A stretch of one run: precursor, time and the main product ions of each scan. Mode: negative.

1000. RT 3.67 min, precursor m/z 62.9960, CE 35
tall (over 40%): 62.9961.

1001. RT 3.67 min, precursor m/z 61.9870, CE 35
tall (over 40%): 61.9871. medium (10 to 40%): 61.9952. short (up to 10%): 60.9918.

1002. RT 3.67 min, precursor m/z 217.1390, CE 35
tall (over 40%): 77.0891,116.8507,126.0005,167.1774.

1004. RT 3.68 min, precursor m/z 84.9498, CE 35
tall (over 40%): 84.9499. short (up to 10%): 68.9550.

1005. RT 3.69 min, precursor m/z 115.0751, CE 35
tall (over 40%): 115.0753. medium (10 to 40%): 71.0490. short (up to 10%): 51.0541,62.9931,71.9601,73.0394,97.9301.

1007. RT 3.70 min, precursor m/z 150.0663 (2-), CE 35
tall (over 40%): 67.0289,80.9639,91.0288,108.0555,109.0395,150.0662. medium (10 to 40%): 65.0132,81.0445,82.0285,108.0189,123.0550,152.9669,168.9984,221.3453.

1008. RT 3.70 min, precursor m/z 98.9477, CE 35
tall (over 40%): 98.9478. short (up to 10%): 66.0951,71.0126,82.9529.

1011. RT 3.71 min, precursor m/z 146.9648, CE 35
tall (over 40%): 61.9871. short (up to 10%): 65.0132,105.0444,106.0397,119.0237,120.0555.

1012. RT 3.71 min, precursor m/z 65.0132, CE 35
tall (over 40%): 65.0133. short (up to 10%): 64.0054,64.9690.

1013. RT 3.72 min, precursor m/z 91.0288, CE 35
tall (over 40%): 91.0289. medium (10 to 40%): 50.0024,74.9895. short (up to 10%): 59.0125,59.9661,64.0181,66.0739,71.9678,75.9609.

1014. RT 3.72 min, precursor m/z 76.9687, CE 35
tall (over 40%): 76.9688. short (up to 10%): 59.9661,59.9840.

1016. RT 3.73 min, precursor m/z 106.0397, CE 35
tall (over 40%): 106.0399. medium (10 to 40%): 64.0180,65.0133. short (up to 10%): 59.9953,79.0289.

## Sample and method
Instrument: Q Exactive
Study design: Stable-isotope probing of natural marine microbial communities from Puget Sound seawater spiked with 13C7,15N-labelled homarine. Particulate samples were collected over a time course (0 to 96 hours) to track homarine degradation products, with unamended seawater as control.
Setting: Puget Sound seawater, 8 m depth, summer
Treatment: 13C7,15N-labelled homarine
Latitude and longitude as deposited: 48.15 N, 123.01 W
Time: 6 hours
Material: marine particulate matter on filter
Method: HILIC negative mode DDA
Dose: 90 nM
Data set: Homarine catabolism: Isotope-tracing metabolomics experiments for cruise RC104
